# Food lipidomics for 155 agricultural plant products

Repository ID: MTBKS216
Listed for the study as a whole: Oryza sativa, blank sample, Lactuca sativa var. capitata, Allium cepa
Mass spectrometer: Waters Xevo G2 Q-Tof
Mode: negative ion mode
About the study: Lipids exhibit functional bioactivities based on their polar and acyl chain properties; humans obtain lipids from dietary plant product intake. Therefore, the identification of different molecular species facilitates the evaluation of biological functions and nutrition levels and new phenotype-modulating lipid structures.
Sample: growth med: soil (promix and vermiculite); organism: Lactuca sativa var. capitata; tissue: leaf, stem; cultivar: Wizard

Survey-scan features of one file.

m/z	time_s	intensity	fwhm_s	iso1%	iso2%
783.603	327	3.1e2	2	-	-
708.620	327	5.7e2	5	-	-
725.596	327	4.0e2	4	-	-
673.475	327	1.6e2	3	-	-
738.621	327	6.7e2	5	-	-
803.588	327	5.5e2	5	-	-
974.719	327	5.2e2	5	-	-
320.720	327	4.1e2	2	-	-
814.555	327	3.2e2	2	-	-
770.570	327	2.6e2	6	-	-
142.883	327	2.4e2	4	-	-
486.470	328	4.9e2	5	-	-
954.543	328	3.0e2	3	-	-
769.569	328	2.9e2	5	-	-
783.594	328	5.4e2	3	-	-
884.650	328	3.6e2	5	-	-
670.456	328	2.6e2	4	-	-
844.587	328	2.0e2	2	-	-
784.601	328	4.5e2	2	-	-
1077.714	328	3.1e2	2	-	-
981.550	328	2.9e2	2	-	-
1049.754	328	2.1e2	4	-	-
813.638	328	6.4e2	4	-	-
976.546	328	4.8e2	1	-	-
826.556	328	4.2e2	3	-	-
810.598	328	3.9e2	1	-	-
694.457	328	3.4e2	3	-	-
142.877	328	2.4e2	3	-	-
545.461	328	1.9e2	3	-	-
884.628	329	3.7e2	2	-	-
517.499	329	3.5e2	2	-	-
1049.732	329	1.7e2	2	-	-
1071.710	329	4.7e2	5	62	-
804.575	329	3.5e2	3	-	-
883.629	329	2.5e2	2	-	-
954.659	329	4.6e2	5	-	-
144.882	329	3.4e2	5	-	-
857.679	330	4.9e2	3	-	-
124.053	330	1.6e2	7	-	-
856.686	330	4.4e2	5	-	-
